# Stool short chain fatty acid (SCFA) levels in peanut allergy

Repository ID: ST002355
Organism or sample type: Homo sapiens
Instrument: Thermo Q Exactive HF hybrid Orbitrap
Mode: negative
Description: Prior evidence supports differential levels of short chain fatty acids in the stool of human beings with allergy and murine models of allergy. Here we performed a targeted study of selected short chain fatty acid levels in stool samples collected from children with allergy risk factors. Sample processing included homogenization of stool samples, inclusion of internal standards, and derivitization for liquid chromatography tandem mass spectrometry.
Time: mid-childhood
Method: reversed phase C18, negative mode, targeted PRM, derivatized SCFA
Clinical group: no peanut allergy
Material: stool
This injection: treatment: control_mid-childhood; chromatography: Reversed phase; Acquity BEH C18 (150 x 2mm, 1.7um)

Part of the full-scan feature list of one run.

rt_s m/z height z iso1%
271 289.0243 8.8e3 - -
271 189.0166 6.9e3 - -
271 422.9458 5.4e3 - -
271 210.8839 5.3e3 - -
271 189.9567 5.3e3 - -
271 209.0666 7.4e3 - -
271 277.9069 7.3e3 - -
271 475.8609 6.4e3 - -
271 150.9338 5.4e3 - -
271 351.9176 5.1e3 - -
271 266.0900 9.5e3 - -
271 344.9797 8.9e3 - -
271 226.9002 7.9e3 - -
271 198.9220 6.3e3 - -
271 184.9184 2.9e4 - -
271 166.9073 2.8e4 - -
271 199.8992 2.0e4 - -
271 222.9837 1.4e4 - -
271 185.0428 8.4e3 - -
272 166.0138 9.8e3 - -
272 308.1007 8.4e3 - -
272 237.9078 7.9e3 - -
272 338.8597 7.2e3 - -
272 158.8924 6.9e3 - -
272 242.8876 5.5e3 - -
272 160.8414 2.1e4 - -
272 185.0064 1.2e4 - -
272 180.0410 9.0e3 - -
272 218.9472 6.9e3 - -
272 420.9078 6.6e3 - -
272 236.9124 6.1e3 - -
272 154.9230 6.1e3 - -
272 391.8888 5.9e3 - -
272 320.8712 5.1e3 - -
272 289.8907 7.1e3 - -
272 287.9132 5.8e3 - -
272 272.9547 1.0e4 - -
272 164.8355 7.9e3 - -
272 394.8425 6.6e3 - -
272 242.8762 6.5e3 - -
